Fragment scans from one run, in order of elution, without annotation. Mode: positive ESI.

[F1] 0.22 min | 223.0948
- DOMINANT (30-100%): 108.9629; 126.9731; 136.9315; 154.9434; 156.9770; 162.9938; 164.9913; 172.9518; 190.9879; 218.9838
- INTERMEDIATE (5-30%): 118.9213; 134.9996; 144.9825; 163.9958

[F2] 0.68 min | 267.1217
- DOMINANT (30-100%): 150.0782
- INTERMEDIATE (5-30%): 131.0003; 151.0798; 153.0423; 168.0642
- MINOR (0-5%): 149.0116; 152.0637; 163.0402; 169.0988; 209.0853

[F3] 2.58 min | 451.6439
- DOMINANT (30-100%): 204.0890
- INTERMEDIATE (5-30%): 97.0286; 130.0486; 168.0677; 177.0775; 205.0914
- MINOR (0-5%): 161.0817; 187.0625; 196.0612; 214.0660; 242.0680; 243.0663; 287.0454; 325.1014

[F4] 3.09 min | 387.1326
- DOMINANT (30-100%): 195.0325; 213.0454; 231.0529; 249.0648
- INTERMEDIATE (5-30%): 161.0601; 171.0299; 177.0190; 193.0391; 196.0370; 232.0615; 267.0753; 273.0898
- MINOR (0-5%): 107.0869; 175.0327

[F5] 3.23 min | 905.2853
- DOMINANT (30-100%): 905.2855
- INTERMEDIATE (5-30%): 283.1169; 903.2627
- MINOR (0-5%): 251.0672; 454.1089

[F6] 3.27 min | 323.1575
- DOMINANT (30-100%): 136.0773; 164.0710
- INTERMEDIATE (5-30%): 124.0752; 165.0741; 182.0804; 204.1387; 222.1507
- MINOR (0-5%): 91.0551; 93.0695; 137.0773; 233.0208; 265.0995; 303.1362; 306.1725

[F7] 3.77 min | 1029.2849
- DOMINANT (30-100%): 387.0760; 699.1754; 700.1793
- INTERMEDIATE (5-30%): 353.1031; 369.0645; 370.0689; 375.0829; 388.0777; 701.1727
- MINOR (0-5%): 156.1030; 343.0826; 354.1033; 391.1270; 405.0872

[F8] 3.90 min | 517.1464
- DOMINANT (30-100%): 517.1476
- INTERMEDIATE (5-30%): 123.0426; 209.0801; 333.0635; 473.1598; 474.1584; 514.2646
- MINOR (0-5%): 123.0802; 130.0667; 139.0407; 221.1146; 263.1244; 369.1003; 475.1463

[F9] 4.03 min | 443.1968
- DOMINANT (30-100%): 241.0753; 259.0855; 277.0960
- INTERMEDIATE (5-30%): 112.0761; 142.0840; 160.0974; 223.0657; 260.0883; 278.0997; 295.1070; 302.1943; 440.2963; 441.2428; 443.1927

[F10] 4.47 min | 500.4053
- DOMINANT (30-100%): 500.4066
- INTERMEDIATE (5-30%): 159.1167; 166.0951; 183.0624; 195.0976; 223.0919; 235.1299; 237.1103; 339.1455; 441.3654; 482.3962; 483.4020; 497.2603; 498.3430

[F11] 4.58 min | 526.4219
- DOMINANT (30-100%): 331.0810; 526.4233
- INTERMEDIATE (5-30%): 114.0930; 199.1805; 315.0518; 332.0851; 333.0852; 524.4079
- MINOR (0-5%): 143.0875; 149.0961; 193.0838; 199.1537; 209.0818; 216.2046

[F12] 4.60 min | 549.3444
- DOMINANT (30-100%): 299.1756; 300.1831; 549.3435
- INTERMEDIATE (5-30%): 301.1851; 424.2617; 425.2689; 426.2722
- MINOR (0-5%): 137.0597; 147.0457; 211.0938; 227.1562; 237.1103; 299.1320; 302.1904

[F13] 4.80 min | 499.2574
- DOMINANT (30-100%): 269.1051; 287.1167; 305.1263
- INTERMEDIATE (5-30%): 179.1059; 181.0804; 193.1132; 209.0792; 237.1097; 280.1074; 306.1340; 323.1398; 386.2726; 404.2804; 497.2964

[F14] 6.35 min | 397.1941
- DOMINANT (30-100%): 397.1995
- INTERMEDIATE (5-30%): 193.0812; 209.0806; 223.0985; 237.1092
- MINOR (0-5%): 93.0729; 123.0804

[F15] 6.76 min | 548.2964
- DOMINANT (30-100%): 105.0704; 548.2938
- INTERMEDIATE (5-30%): 106.0722; 123.0423; 181.0867; 189.0400; 197.0777; 209.0811; 253.1067; 487.2311; 523.2823; 545.3414; 546.2880

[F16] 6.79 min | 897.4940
- DOMINANT (30-100%): 897.5003
- MINOR (0-5%): 123.0407; 195.0985; 251.1245

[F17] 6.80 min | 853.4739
- DOMINANT (30-100%): 853.4698
- MINOR (0-5%): 421.2263

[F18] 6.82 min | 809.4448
- DOMINANT (30-100%): 809.4478
- INTERMEDIATE (5-30%): 123.0399; 309.1729
- MINOR (0-5%): 163.1125; 209.0549

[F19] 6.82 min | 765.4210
- DOMINANT (30-100%): 765.4193
- INTERMEDIATE (5-30%): 181.0838; 339.1714
- MINOR (0-5%): 148.0512; 209.0814; 293.1294

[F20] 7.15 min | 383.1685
- DOMINANT (30-100%): 95.0892; 121.0594; 123.0770; 137.0598; 161.0081; 175.0301; 179.0670; 181.0840; 195.1012; 211.0945; 223.0920; 355.2169; 373.2267; 381.1959

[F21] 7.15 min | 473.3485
- DOMINANT (30-100%): 473.3447
- INTERMEDIATE (5-30%): 98.9849; 123.0405; 123.0800; 135.1170; 142.0878; 154.0879; 157.0149; 172.0939; 197.0750; 209.0750; 211.0919; 237.1067; 373.2270

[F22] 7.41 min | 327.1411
- DOMINANT (30-100%): 186.2217
- INTERMEDIATE (5-30%): 77.0091; 95.0826; 135.1161; 183.0642; 184.2036; 187.2264; 197.0789; 255.1189; 267.1215; 325.1646

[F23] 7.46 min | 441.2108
- DOMINANT (30-100%): 121.0619; 121.1033; 123.0416; 137.0580; 175.1112; 181.0834; 197.0760; 209.0779; 223.0954; 237.1106; 251.1269; 355.2109; 381.1883; 439.2274

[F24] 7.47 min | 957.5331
- DOMINANT (30-100%): 957.5383
- INTERMEDIATE (5-30%): 197.0770

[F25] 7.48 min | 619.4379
- DOMINANT (30-100%): 477.9912; 540.0076; 619.4404
- INTERMEDIATE (5-30%): 289.9438; 331.9546; 351.9614; 393.9703; 413.9761; 415.9723; 455.9864; 475.9933; 558.0161
- MINOR (0-5%): 329.9558; 353.9569

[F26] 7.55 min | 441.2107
- DOMINANT (30-100%): 123.0417; 137.0584; 181.0817; 193.0824; 237.1102; 251.1241; 255.1224; 311.1430
- INTERMEDIATE (5-30%): 97.1068; 109.1000; 133.1002; 175.1488; 209.0778; 235.1343

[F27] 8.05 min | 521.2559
- DOMINANT (30-100%): 521.2550
- INTERMEDIATE (5-30%): 195.0989; 462.2403; 493.2604; 519.2608
- MINOR (0-5%): 123.0433; 140.0722; 181.0815; 183.0615; 237.1102; 293.1352; 295.1505; 449.2778; 463.3143

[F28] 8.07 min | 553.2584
- DOMINANT (30-100%): 553.2555
- INTERMEDIATE (5-30%): 123.0429; 179.0635; 195.0973; 197.0816; 211.0989; 237.1093; 251.1324; 293.1480; 295.1516; 309.1734; 550.6198; 551.2558; 551.6323

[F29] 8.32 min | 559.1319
- DOMINANT (30-100%): 559.1312
- INTERMEDIATE (5-30%): 123.0431; 181.0834; 197.0788; 237.1119; 295.1494
- MINOR (0-5%): 137.0579; 169.0852; 179.1036; 195.0989; 210.0853; 353.1912; 355.0702; 557.3089

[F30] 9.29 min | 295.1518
- DOMINANT (30-100%): 179.0680; 237.1081
- INTERMEDIATE (5-30%): 90.9781; 123.0416; 163.0728; 180.0707; 181.0824; 195.0988; 235.0924; 235.1326; 238.1110; 293.1364; 293.1669; 295.1519

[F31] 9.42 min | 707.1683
- DOMINANT (30-100%): 707.1668
- INTERMEDIATE (5-30%): 123.0415; 137.0550; 179.0668; 197.0819; 209.0796; 211.0940; 237.1087; 329.1500; 357.0738; 381.1941; 705.3797
- MINOR (0-5%): 255.1201; 293.1360

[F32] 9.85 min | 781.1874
- DOMINANT (30-100%): 781.1851
- INTERMEDIATE (5-30%): 123.0435; 137.0606; 181.0849; 197.0786; 237.1104; 251.1247; 295.1576; 369.1924; 381.1912; 383.2013
- MINOR (0-5%): 195.0989; 216.9216; 271.1101

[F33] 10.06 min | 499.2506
- DOMINANT (30-100%): 123.0421; 137.0573; 181.0829; 193.0822; 195.0996; 223.0931; 237.1092; 251.1277; 295.1512
- INTERMEDIATE (5-30%): 209.0768; 253.1393; 309.1669; 311.1455; 369.1872

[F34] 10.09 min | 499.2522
- DOMINANT (30-100%): 123.0421; 137.0571; 179.0681; 181.0842; 195.0998; 237.1096; 251.1240; 295.1522; 309.1670; 311.1479
- INTERMEDIATE (5-30%): 179.1053; 235.1290; 369.1889; 497.2702

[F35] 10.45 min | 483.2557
- DOMINANT (30-100%): 123.0415; 181.0845; 193.0818; 195.0986; 235.1307; 237.1092; 295.1510; 483.2590
- INTERMEDIATE (5-30%): 137.0571; 177.0871; 179.0681; 223.0955; 293.1367; 481.2459

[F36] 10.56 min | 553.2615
- DOMINANT (30-100%): 123.0420; 179.0685; 181.0836; 193.0835; 195.0983; 209.0788; 223.0948; 237.1107; 251.1254; 267.1189; 295.1534; 550.6295; 551.3569; 551.6356

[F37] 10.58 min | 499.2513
- DOMINANT (30-100%): 123.0416; 179.0688; 181.0838; 195.0992; 237.1089; 295.1520
- INTERMEDIATE (5-30%): 158.9639; 193.0840; 197.0791; 251.1258; 325.1634; 369.1853; 497.2729; 499.2552

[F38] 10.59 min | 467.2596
- DOMINANT (30-100%): 123.0424; 177.0892; 179.0678; 181.0829; 235.1287; 237.1087; 295.1498; 465.2433; 467.2659
- INTERMEDIATE (5-30%): 163.0716; 195.1001; 209.0792; 279.1580; 293.1369

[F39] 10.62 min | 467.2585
- DOMINANT (30-100%): 123.0431; 181.0838; 195.0993; 223.0938; 235.1286; 237.1096; 295.1520; 467.2592
- INTERMEDIATE (5-30%): 137.0584; 163.0732; 179.0684; 209.0802; 407.2039; 465.2419

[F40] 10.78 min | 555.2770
- DOMINANT (30-100%): 123.0419; 137.0572; 179.0680; 181.0835; 193.0833; 195.0983; 223.0944; 235.1314; 237.1094; 251.1251; 293.1357; 295.1512; 311.1477; 553.2631

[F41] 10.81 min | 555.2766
- DOMINANT (30-100%): 123.0412; 181.0841; 195.1004; 197.0784; 209.0773; 226.9506; 237.1101; 251.1249; 295.1519; 311.1495
- INTERMEDIATE (5-30%): 163.0718; 193.0840; 307.1501; 553.3017

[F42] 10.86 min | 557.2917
- DOMINANT (30-100%): 123.0416; 137.0569; 181.0830; 195.1002; 197.0776; 226.9503; 235.1335; 237.1091; 238.1149; 251.1243; 295.1522; 311.1478; 555.3063
- INTERMEDIATE (5-30%): 557.2924

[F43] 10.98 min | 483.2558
- DOMINANT (30-100%): 123.0424; 179.0668; 181.0831; 195.0995; 223.0952; 237.1094; 251.1246; 295.1521
- INTERMEDIATE (5-30%): 193.0816; 209.0806; 221.1145; 235.1319; 353.1957; 483.2527

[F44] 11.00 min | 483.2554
- DOMINANT (30-100%): 123.0411; 179.0687; 181.0847; 195.0976; 235.1306; 237.1093; 295.1505; 483.2548
- INTERMEDIATE (5-30%): 137.0566; 193.0817; 223.0950; 251.1247; 481.2410; 481.2742

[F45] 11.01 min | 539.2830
- DOMINANT (30-100%): 123.0414; 137.0564; 179.0683; 181.0841; 193.0841; 195.0997; 237.1097; 251.1251; 295.1521; 539.2837
- INTERMEDIATE (5-30%): 209.0787; 221.1147; 293.1346; 537.2642

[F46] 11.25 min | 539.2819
- DOMINANT (30-100%): 282.2802
- INTERMEDIATE (5-30%): 123.0415; 177.0907; 181.0820; 195.0988; 237.1100; 251.1249; 281.2955; 283.2839; 295.1537; 299.3047; 351.1785; 539.2814
- MINOR (0-5%): 137.0574

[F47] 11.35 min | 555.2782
- DOMINANT (30-100%): 123.0422; 137.0564; 158.9635; 181.0840; 193.0836; 195.0994; 209.0786; 226.9531; 237.1090; 251.1251; 295.1511; 309.1660; 311.1485; 555.2817

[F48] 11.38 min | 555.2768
- DOMINANT (30-100%): 123.0411; 137.0577; 181.0837; 193.0838; 195.0989; 197.0776; 209.0807; 226.9506; 237.1101; 251.1235; 295.1487; 309.1708; 311.1447; 555.2806

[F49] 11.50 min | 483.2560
- DOMINANT (30-100%): 123.0423; 179.0694; 181.0839; 195.0993; 209.0782; 237.1097; 295.1508
- INTERMEDIATE (5-30%): 193.0859; 197.0789; 223.0925; 251.1250; 309.1686; 481.2397; 483.2581

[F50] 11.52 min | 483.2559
- DOMINANT (30-100%): 123.0409; 137.0581; 177.0889; 179.0689; 181.0847; 193.0842; 195.0991; 209.0794; 237.1098; 251.1242; 295.1542; 351.1743; 483.2587
- INTERMEDIATE (5-30%): 197.0783

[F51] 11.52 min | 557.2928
- DOMINANT (30-100%): 123.0415; 137.0575; 158.9626; 181.0839; 193.0855; 195.0991; 197.0775; 235.1310; 237.1091; 251.1253; 253.1409; 295.1528; 311.1470; 557.2935

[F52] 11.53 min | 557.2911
- DOMINANT (30-100%): 123.0414; 137.0574; 181.0845; 193.0843; 195.1000; 209.0775; 226.9499; 237.1086; 251.1267; 253.1395; 267.1215; 295.1523; 311.1453; 557.2965

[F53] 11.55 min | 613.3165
- DOMINANT (30-100%): 123.0420; 137.0562; 158.9651; 181.0828; 195.0989; 197.0779; 223.0954; 235.1301; 237.1093; 251.1245; 295.1510; 311.1456; 323.1468; 329.1588

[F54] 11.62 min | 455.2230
- DOMINANT (30-100%): 123.0416; 137.0579; 179.0685; 181.0819; 193.0844; 195.0991; 197.0772; 209.0780; 223.0931; 237.1088; 267.1210; 295.1537; 455.2261
- INTERMEDIATE (5-30%): 235.1311

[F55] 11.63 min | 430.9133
- DOMINANT (30-100%): 90.9771; 158.9629; 226.9513
- INTERMEDIATE (5-30%): 123.0413; 137.0559; 181.0830; 207.1027; 209.0806; 227.0245; 261.1454; 293.1354; 295.1120; 375.2213; 429.3160

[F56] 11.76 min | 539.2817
- DOMINANT (30-100%): 123.0420; 181.0841; 195.0992; 209.0789; 223.0939; 235.1298; 237.1095; 251.1247; 295.1533; 539.2827
- INTERMEDIATE (5-30%): 137.0578; 179.0699; 193.0829; 537.2593

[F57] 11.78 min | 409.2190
- DOMINANT (30-100%): 179.0684; 237.1094; 351.1764; 409.2194
- INTERMEDIATE (5-30%): 123.0417; 177.0877; 181.0835; 193.0834; 195.0991; 209.0815; 221.1177; 223.0925; 291.1574; 407.2001

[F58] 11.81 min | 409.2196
- DOMINANT (30-100%): 179.0674; 223.0940; 237.1093; 351.1759; 409.2202
- INTERMEDIATE (5-30%): 123.0406; 177.0871; 179.1056; 193.0837; 195.1002; 251.1246; 295.1507; 349.2012; 407.2048

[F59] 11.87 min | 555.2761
- DOMINANT (30-100%): 123.0416; 137.0574; 179.0663; 181.0827; 193.0843; 195.0994; 197.0798; 209.0774; 235.1304; 237.1099; 251.1247; 295.1514; 311.1469; 553.3011

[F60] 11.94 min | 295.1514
- DOMINANT (30-100%): 179.0676; 237.1096
- INTERMEDIATE (5-30%): 90.9768; 123.0420; 158.9647; 180.0716; 181.0853; 195.0981; 235.0946; 235.1286; 238.1113; 293.1364; 293.1733; 295.1510

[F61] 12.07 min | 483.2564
- DOMINANT (30-100%): 123.0416; 179.0681; 181.0834; 193.0828; 195.0997; 209.0777; 237.1094; 295.1516; 481.2736; 483.2558
- INTERMEDIATE (5-30%): 137.0587; 277.1398; 351.1777; 353.1966

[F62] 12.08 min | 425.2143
- DOMINANT (30-100%): 123.0417; 179.0671; 237.1094; 295.1491
- INTERMEDIATE (5-30%): 137.0565; 163.0714; 181.0834; 183.0624; 193.0820; 195.0989; 235.1295; 251.1269; 423.1969; 423.2346

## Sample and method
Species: Rhinoceros unicornis
Instrument: maXis
Study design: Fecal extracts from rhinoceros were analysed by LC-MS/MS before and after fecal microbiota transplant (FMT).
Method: maXis C18 UHPLC positive
Material: feces
Extract: methanol
Dataset: SD Zoo - Rhino FMT - Maxis
Repository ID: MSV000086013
